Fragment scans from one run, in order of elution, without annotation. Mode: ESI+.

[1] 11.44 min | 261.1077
110.1043  8; 118.9207  8; 149.1374  11; 154.9443  7; 169.9813  11; 178.9497  14; 185.9562  7; 188.9305  7; 237.9462  5; 238.8929  8; 245.1138  7; 251.9042  7; 258.9159  7; 261.1117  100

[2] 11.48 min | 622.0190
105.0346  22; 149.0580  26; 155.0823  28; 167.9943  21; 218.9646  19; 241.9505  22; 247.9059  19; 248.9198  21; 267.9340  25; 285.9514  21; 291.0063  34; 294.9367  24; 307.9667  30; 311.8199  29; 337.0926  22; 353.9353  24; 393.9793  100; 404.8050  24; 420.7615  20; 431.9878  21; 444.3122  29; 446.6861  19; 460.8993  24; 471.8388  30; 482.7287  19; 517.1976  25; 539.8925  33; 540.0112  53; 558.0275  38; 562.6999  23; 564.4260  35; 574.6257  21; 576.7380  20; 577.6996  27; 582.8762  21; 584.6736  24

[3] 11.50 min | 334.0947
105.0337  11; 106.0332  1; 107.0673  1; 148.8310  2; 149.0176  2; 149.0597  100; 150.0628  9; 151.0928  3; 170.9120  1; 176.8891  2; 190.8659  2; 226.8947  2; 231.8948  2; 233.0816  1; 241.8820  1; 244.8745  3; 249.9059  2; 250.8788  7; 268.8918  12; 270.8921  1; 277.1753  1; 283.2513  2; 285.8706  1; 286.8987  1; 291.9065  2; 292.9032  2; 297.3617  2; 306.8956  1; 309.3722  1; 312.0461  2; 312.8121  2; 312.8375  3; 314.8788  1; 316.1262  1; 325.4041  1; 330.8488  5

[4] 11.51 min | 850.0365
153.9868  5; 173.9897  5; 231.9118  4; 232.9425  5; 234.9596  4; 236.9636  10; 245.9421  5; 248.9206  4; 250.8978  4; 266.9197  4; 267.0158  5; 319.9348  4; 337.0949  4; 348.9797  4; 359.9449  5; 501.5341  4; 508.7990  5; 544.9658  4; 582.6531  6; 592.9471  5; 608.9474  5; 633.9291  4; 636.1721  5; 638.6780  4; 655.9243  4; 675.9799  7; 677.9522  5; 695.9734  4; 704.8724  4; 753.7229  4; 763.8492  5; 807.7189  4; 807.9181  7; 808.0059  100; 808.1635  5; 808.9944  18

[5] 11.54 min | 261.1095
84.9617  8; 117.0899  6; 119.0859  7; 130.9998  5; 133.0688  4; 154.9405  4; 164.9490  5; 183.0004  4; 190.8652  6; 190.9045  5; 205.0166  3; 207.1332  4; 224.0056  5; 225.8855  6; 227.1642  4; 235.9557  5; 236.9436  4; 237.9469  4; 239.9397  5; 242.9098  12; 243.1224  4; 250.0660  9; 261.1116  100

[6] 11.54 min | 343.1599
105.0333  23; 106.0372  3; 145.0644  3; 163.0506  3; 163.0745  100; 164.0768  15; 245.9553  2; 256.9459  2; 257.9518  2; 272.0949  2; 278.8892  2; 279.0341  2; 283.8596  4; 294.3512  2; 297.8714  4; 306.3509  3; 306.8643  2; 308.8364  2; 314.1298  2; 320.0515  3; 321.0098  5; 322.8909  2; 334.2079  4; 338.8553  2

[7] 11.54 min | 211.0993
77.0366  4; 102.9747  5; 105.0326  36; 106.0344  4; 113.9608  3; 149.0597  100; 150.0649  4; 151.0623  3; 159.9677  3; 169.9186  4; 184.9269  3; 188.9260  10; 193.1511  3; 194.0849  4; 205.9316  3; 208.0577  4

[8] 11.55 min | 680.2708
105.0305  5; 149.0550  9; 233.0822  7; 267.0491  5; 305.8039  5; 324.8542  5; 337.1073  52; 341.2631  7; 365.1357  100; 366.1402  37; 403.7802  7; 412.7942  6; 453.7363  11; 453.8483  10; 457.8024  6; 459.8388  6; 467.0166  5; 488.7793  5; 495.0023  6; 505.9250  6; 518.0245  5; 578.6617  5; 591.1873  7; 597.9710  7; 604.6937  5; 615.7604  4; 618.6216  10; 622.8682  6; 623.3549  5; 626.6935  5; 634.7932  5; 650.9007  6; 659.6688  6; 663.8026  6; 678.6789  5

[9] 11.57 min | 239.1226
85.0982  7; 98.9814  5; 99.0430  4; 105.0332  36; 117.0801  10; 118.9232  4; 139.1117  5; 154.9413  7; 162.9006  5; 163.0767  100; 164.0778  13; 170.9133  4; 172.9538  6; 179.0055  7; 187.8909  6; 187.9189  10; 188.8889  8; 188.9328  22; 190.9626  5; 192.9173  5; 193.9302  11; 196.9176  5; 206.9349  4; 208.9993  4; 211.9413  30; 213.9212  7; 214.9417  8; 215.9284  5; 216.9261  12; 216.9805  5; 229.0634  12; 233.9237  31; 235.9653  5

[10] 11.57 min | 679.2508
105.0322  6; 163.0764  11; 257.9252  5; 284.8608  3; 337.1102  21; 338.1057  13; 338.6787  5; 339.1079  4; 365.0822  4; 365.1337  100; 366.1424  25; 367.1473  7; 368.1422  4; 380.9052  4; 404.8297  4; 420.7813  4; 436.3031  4; 453.8139  4; 454.8792  3; 456.0689  4; 469.7497  4; 502.1795  5; 510.2399  4; 526.8772  4; 566.6629  5; 569.6860  4; 578.8469  4; 591.2038  6; 597.7216  4; 603.2933  6; 632.2628  3; 648.6843  4

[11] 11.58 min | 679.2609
143.1027  6; 204.0478  7; 261.1099  7; 337.1035  69; 338.1034  15; 340.1222  12; 346.7887  6; 365.0683  11; 365.1398  100; 366.1400  25; 368.1394  8; 391.0128  9; 414.3263  10; 458.7314  8; 482.7576  5; 500.2812  10; 507.0234  8; 507.9258  6; 518.6757  9; 521.5231  11; 533.2202  12; 538.9540  7; 539.3420  7; 545.7594  7; 548.1843  6; 559.4390  7; 560.6669  7; 562.7134  14; 580.2307  7; 581.9706  7; 591.3199  6; 624.8753  9; 625.9014  11; 638.6591  6; 639.5754  6; 660.7136  7

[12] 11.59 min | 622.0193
139.1060  6; 225.9288  7; 229.9814  6; 245.9336  11; 262.8849  7; 290.9284  6; 295.0610  8; 300.8789  5; 331.0278  10; 332.9627  5; 352.0235  7; 364.7568  5; 386.7957  5; 394.0744  9; 406.8082  6; 415.9793  6; 420.7798  5; 444.7949  6; 499.7546  7; 501.9146  8; 505.7357  10; 508.0132  8; 532.7053  11; 536.8829  7; 540.0151  7; 546.7174  6; 557.0334  7; 570.6727  5; 573.1710  6; 576.7835  5; 578.0408  7; 597.6901  5; 597.8501  6; 617.3069  7; 619.8162  9; 622.0222  100

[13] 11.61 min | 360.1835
105.0359  11; 106.0304  2; 163.0748  100; 163.1248  3; 164.0766  16; 216.8958  3; 239.0555  3; 244.1254  2; 252.9169  5; 259.0955  2; 267.8864  2; 268.9094  2; 269.8856  2; 281.8977  2; 282.8639  2; 282.8934  4; 285.1628  3; 285.8936  2; 295.8794  3; 296.8680  4; 297.9969  3; 298.8570  3; 302.8715  2; 303.3776  2; 314.8765  6; 319.8575  2; 329.8142  2; 337.8771  4; 340.8988  2; 343.0328  2; 351.8002  2; 354.8578  2; 356.8497  5

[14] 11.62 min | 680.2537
149.0571  6; 194.1791  6; 234.9140  4; 261.9090  5; 337.1013  18; 340.8148  6; 346.9120  3; 365.1359  100; 366.1435  12; 367.1575  4; 368.1476  4; 470.0535  3; 483.2156  5; 486.0840  5; 490.8469  4; 536.6460  3; 544.8297  4; 546.8124  4; 567.7282  4; 575.8047  4; 597.9324  5; 603.9764  5; 633.6354  4; 638.9081  3

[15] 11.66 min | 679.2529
99.0814  7; 105.0295  8; 105.0468  5; 163.0710  6; 167.1008  6; 245.9407  4; 337.1038  67; 338.0666  4; 338.1105  10; 339.1024  5; 340.8220  5; 346.3244  8; 365.0483  7; 365.1356  100; 365.9327  8; 366.1415  35; 367.1196  4; 367.1458  5; 424.7494  4; 468.8997  6; 480.0884  4; 480.8534  5; 498.9700  4; 530.7289  4; 551.3988  4; 557.0076  5; 562.1869  4; 585.2001  4; 603.0458  6; 609.6714  6; 629.9006  6; 644.7567  5; 675.1294  6

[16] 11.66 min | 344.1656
77.0399  2; 105.0315  19; 106.0343  2; 118.9193  2; 145.0580  2; 149.0586  7; 162.9447  2; 163.0756  100; 164.0788  16; 184.8978  2; 214.9327  1; 227.0655  3; 244.8815  3; 256.8583  3; 256.9492  2; 262.9847  2; 278.8889  2; 280.3487  5; 291.0410  3; 302.8743  2; 314.1105  3; 318.8844  2; 330.3602  2; 332.8802  3; 342.2692  2

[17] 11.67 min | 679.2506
133.9689  11; 183.0646  9; 221.0771  7; 223.9751  9; 233.0814  8; 243.0981  5; 337.1045  73; 338.1017  24; 352.8359  7; 365.1316  100; 366.1369  38; 406.8592  6; 443.0721  5; 456.7877  8; 460.7468  11; 479.8887  6; 498.1713  10; 499.9286  7; 559.6245  9; 561.8380  7; 563.4105  8; 581.7405  7; 588.6465  6; 595.8207  10; 596.0695  7; 597.9360  6; 598.3450  6; 609.2828  8; 612.7056  5; 639.9979  7; 640.9103  6; 640.9991  17; 649.6769  8; 652.4819  11

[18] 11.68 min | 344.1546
105.0333  35; 106.0316  3; 131.0045  4; 133.1291  1; 157.9961  1; 158.9827  3; 163.0746  100; 164.0774  12; 165.0800  2; 172.9915  2; 188.9239  2; 199.9935  3; 208.9034  4; 215.0269  2; 231.0666  2; 239.9967  2; 244.9464  2; 247.8820  2; 284.0333  2; 300.8888  2; 304.0558  2; 309.0690  2; 309.2077  3; 317.3650  3; 317.8641  2; 319.0721  2; 321.8811  2; 322.8814  2; 324.8558  1; 325.2865  2; 340.9052  2

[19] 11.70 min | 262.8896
105.0324  7; 195.0076  7; 232.9470  5; 246.1431  7; 260.2834  5; 261.0667  7; 261.1096  100; 262.8900  31

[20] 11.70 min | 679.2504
149.0596  4; 319.9733  6; 337.1050  33; 337.8319  5; 338.1094  10; 348.1127  5; 365.1392  100; 366.1409  29; 369.6626  4; 372.8248  5; 405.8161  5; 456.4665  6; 472.6757  6; 491.8466  3; 498.1270  4; 507.4579  4; 532.8235  5; 536.8984  4; 539.7328  4; 549.6531  4; 555.8016  4; 560.8679  4; 562.8529  4; 594.4712  4; 594.6456  5; 602.6379  5; 603.9940  10; 622.6561  4; 648.9266  5

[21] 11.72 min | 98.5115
80.9766  16; 86.0031  21; 86.9245  21; 87.0050  82; 90.9478  21; 96.0100  100; 97.0088  19

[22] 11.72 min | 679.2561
105.0352  7; 115.0375  7; 127.1299  8; 164.0801  10; 180.1862  11; 189.0195  5; 295.8185  8; 337.0488  6; 337.1079  36; 338.1019  12; 339.7692  6; 365.1392  100; 366.1362  10; 408.8322  9; 434.0088  6; 449.2285  8; 452.7616  6; 506.7216  5; 538.2535  5; 542.9467  7; 551.7941  5; 557.8113  7; 580.4789  6; 597.9453  7; 601.0983  5; 610.6447  5; 637.6166  6

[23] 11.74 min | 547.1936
105.0429  5; 113.9638  6; 115.9637  4; 133.9662  9; 165.9411  5; 189.1647  5; 233.0787  14; 234.0903  8; 236.9523  4; 247.9309  6; 295.9996  5; 337.0361  4; 337.1037  100; 338.1048  16; 339.1104  8; 365.1349  7; 370.7720  5; 387.2331  5; 389.7971  5; 406.7361  4; 422.7959  4; 436.9563  6; 446.0023  4; 471.7863  11; 476.4093  6; 493.7093  4; 498.2872  5; 503.2675  8; 512.4623  8; 515.8476  5; 520.1728  7; 523.2681  5; 526.5225  6; 526.9951  11; 535.8964  4; 538.5046  6

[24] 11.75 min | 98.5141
87.0041  100; 96.0092  92; 97.0120  20

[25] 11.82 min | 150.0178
93.0693  6; 99.0035  4; 104.0100  13; 105.0346  100; 106.0362  6; 107.0725  5; 131.0831  6; 132.0049  7; 139.9768  5

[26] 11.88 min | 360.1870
105.0342  18; 149.0576  4; 162.8532  4; 163.0751  100; 164.0758  17; 214.9202  4; 216.8956  6; 227.9589  3; 258.8312  4; 262.8932  4; 268.8961  3; 271.8190  4; 290.8628  3; 294.9248  5; 296.8589  7; 314.8808  15; 316.8426  5; 319.1952  3; 325.3621  5; 333.8690  7; 339.0746  4; 340.8859  3; 348.8825  9; 357.8489  8

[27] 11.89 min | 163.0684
88.0224  14; 105.0338  100; 106.0351  16; 130.9984  11; 135.9684  6; 137.9715  12; 146.0834  7

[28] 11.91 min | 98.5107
87.0036  100; 90.9470  11; 95.9373  19; 96.0100  65

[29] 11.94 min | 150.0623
81.0324  8; 104.9340  9; 105.0325  100; 106.0376  12; 106.0869  11; 122.0182  8; 126.9683  7; 128.0191  20; 132.0028  18; 132.0452  10; 133.9558  9; 139.9791  9; 146.0343  14; 150.0628  100

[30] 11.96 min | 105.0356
77.0350  13; 95.0482  13; 105.0342  100

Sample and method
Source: Homo sapiens
Mass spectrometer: maXis
Material: feces
Study: Danone fermentation study
